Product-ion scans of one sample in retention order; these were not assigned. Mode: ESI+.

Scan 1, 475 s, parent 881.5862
# 70-100%
291.076	707.394
# 30-70%
248.032	249.064	266.041	284.051	309.085	327.098	708.405
# 10-30%
184.035	193.098	206.019	273.062	292.078	323.100
# 0-10%
168.063	184.073	186.082	194.020	194.124	198.045	199.100	225.071	231.053	249.038	268.047	269.082	341.118	357.199	705.430	709.416	710.392	760.392	763.343	825.355	878.534

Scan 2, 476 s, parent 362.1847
# 70-100%
257.122	285.103	362.182
# 30-70%
298.159	303.115
# 10-30%
185.012	185.064	207.077	248.120	267.085	268.300	286.102	299.166	304.116	312.148	318.195	321.139	331.064	340.322	360.365
# 0-10%
249.119	258.128	278.112	283.275	313.055	325.208	332.070	349.090	351.153	352.149	360.239

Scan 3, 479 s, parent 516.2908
# 70-100%
434.213
# 10-30%
435.213	516.292
# 0-10%
172.076	189.156	198.089	216.143	221.198	225.129	235.116	278.120	287.076	329.138	330.148	335.215	356.155	356.194	388.223	395.850	410.246	436.229

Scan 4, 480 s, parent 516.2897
# 70-100%
434.210
# 30-70%
435.213	516.292
# 10-30%
330.147
# 0-10%
191.082	193.084	194.995	208.010	219.012	221.123	222.094	225.126	233.080	237.219	281.255	283.267	287.136	290.194	300.257	304.919	325.251	331.148	338.709	356.165	361.212	371.241	375.184	382.311	391.200	411.033	411.214	419.152	436.216	437.930	468.178	514.379

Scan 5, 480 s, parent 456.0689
# 70-100%
207.004	289.083
# 10-30%
179.994	191.994	255.097	256.100	272.055	290.087
# 0-10%
175.032	181.001	182.009	194.009	208.010	209.005	227.063	228.081	239.074	257.109	273.059	291.083	312.992

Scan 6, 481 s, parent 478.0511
# 70-100%
199.042	223.065	292.177	306.053	311.064
# 30-70%
173.135	191.141	192.143	198.096	233.089	237.126	237.142	241.186	259.245	261.103	283.268	289.078	294.120	295.203	308.122	313.050	315.180	319.186	323.084	323.151	339.211	349.113	353.269	402.106	407.240	424.183	425.175	432.236	449.142	475.511	478.054

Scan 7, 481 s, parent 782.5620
# 70-100%
307.265
# 10-30%
308.265
# 0-10%
175.063	179.086	184.065	291.076	298.154	299.245	317.198	318.207	328.197	337.154	349.179	352.302	391.321	392.125	394.188	424.248	439.264	451.211	478.051	504.131	509.331	523.409	530.190	543.269	665.452	669.408	678.489	682.544	686.603	722.473	724.283	728.418	780.461	780.519

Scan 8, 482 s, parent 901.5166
# 70-100%
401.218
# 30-70%
211.131	229.144	255.158	402.219	445.246	629.354	673.376	901.511
# 10-30%
173.084	217.106	306.034	311.220	339.182	345.160	357.191	383.205	427.231	439.267	457.282	483.289	573.291	801.422	860.537
# 0-10%
212.140	256.162	329.229	440.278	441.271	446.243	574.294	611.343	630.357	780.552	802.443	846.510

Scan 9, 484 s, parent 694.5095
# 70-100%
307.262
# 10-30%
308.265	551.503
# 0-10%
177.121	283.260	284.133	289.254	299.255	309.273	312.294	351.290	390.124	523.471	524.486	552.509	553.519	601.344	678.375

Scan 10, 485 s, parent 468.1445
# 70-100%
364.082
# 30-70%
468.145
# 10-30%
287.142	365.086
# 0-10%
197.131	209.094	211.147	223.110	253.195	254.200	260.017	261.017	286.035	287.038	288.148	312.049	366.080	390.101	391.094

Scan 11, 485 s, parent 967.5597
# 70-100%
967.557
# 0-10%
212.140	213.109	213.155	220.959	231.027	323.145	329.236	416.995	431.225	439.201	449.243	476.215	483.192	493.310	517.224	537.093	543.369	563.286	571.255	610.301	621.362	669.349	677.429	678.525	680.414	683.431	697.381	741.417	750.492	816.518	880.388	903.440	926.529	926.557	964.624

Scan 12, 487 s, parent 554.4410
# 70-100%
340.321
# 30-70%
283.265
# 10-30%
239.146	341.327	343.205
# 0-10%
178.073	197.175	211.145	213.130	225.131	242.138	265.167	270.063	283.311	284.260	285.022	300.291	339.974	342.337	358.935	359.123	366.335	367.339	386.183	388.316	395.368	422.169	437.257	466.310	493.091	537.506	540.473	551.322	551.397	552.321	552.415

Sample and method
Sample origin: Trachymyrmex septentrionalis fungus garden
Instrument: maXis
Extract: dichloromethane/methanol
Method: C18 reversed phase, ESI, maXis Q-TOF
Material: fungus garden
Title: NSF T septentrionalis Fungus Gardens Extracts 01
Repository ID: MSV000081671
